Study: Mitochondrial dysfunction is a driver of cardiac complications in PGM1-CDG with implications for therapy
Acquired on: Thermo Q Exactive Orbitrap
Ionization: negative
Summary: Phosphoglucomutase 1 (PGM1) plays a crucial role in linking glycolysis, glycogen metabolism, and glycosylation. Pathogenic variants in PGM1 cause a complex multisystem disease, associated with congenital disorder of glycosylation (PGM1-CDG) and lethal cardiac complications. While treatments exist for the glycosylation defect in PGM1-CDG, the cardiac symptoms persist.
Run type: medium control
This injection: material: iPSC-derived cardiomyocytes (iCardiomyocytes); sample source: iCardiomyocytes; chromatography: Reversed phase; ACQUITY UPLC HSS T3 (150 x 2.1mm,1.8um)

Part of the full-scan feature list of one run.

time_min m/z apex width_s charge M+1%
0.96 467.967 1.5e6 3 - -
0.96 482.980 8.4e5 3 1 30
0.96 400.977 8.3e5 3 1 13
0.96 576.940 6.4e5 2 - -
0.96 198.932 4.8e5 4 - -
0.96 658.942 4.0e5 2 - -
0.96 466.970 3.6e5 3 - -
0.96 276.991 3.6e5 7 - -
0.97 481.983 1.1e7 5 1 10
0.97 480.985 2.9e6 5 - -
0.97 563.987 2.2e6 6 1 15
0.97 645.989 1.2e6 5 1 19
0.97 562.989 1.1e6 5 - -
0.97 644.991 6.7e5 5 - -
0.97 726.993 4.9e5 6 - -
0.97 124.002 4.0e5 11 - -
0.97 358.994 3.8e5 7 - -
0.98 127.001 1.0e7 3 1 3
0.98 209.004 2.7e6 31 - -
0.98 727.991 7.5e5 5 1 33
0.98 809.993 5.2e5 10 1 39
0.98 305.013 5.0e5 3 - -
0.98 808.995 4.1e5 6 - -
0.98 223.014 4.0e5 3 - -
0.98 891.994 3.8e5 6 - -
0.99 373.010 4.2e6 12 - -
0.99 127.997 1.5e6 13 - -
0.99 169.048 8.2e5 13 - -
0.99 497.957 7.9e5 27 - -
1.00 292.010 3.9e5 12 1 27
1.01 320.996 3.3e6 3 - -
1.01 305.014 8.2e5 6 - -
1.01 155.033 5.5e5 11 - -
1.02 127.001 8.4e6 9 - -
1.02 455.013 2.8e6 11 1 14
1.02 701.022 1.5e6 10 1 20
1.02 865.025 5.4e5 9 - -
1.02 969.028 5.1e5 6 - -
1.02 846.027 5.0e5 7 - -
1.02 374.013 4.3e5 11 - -
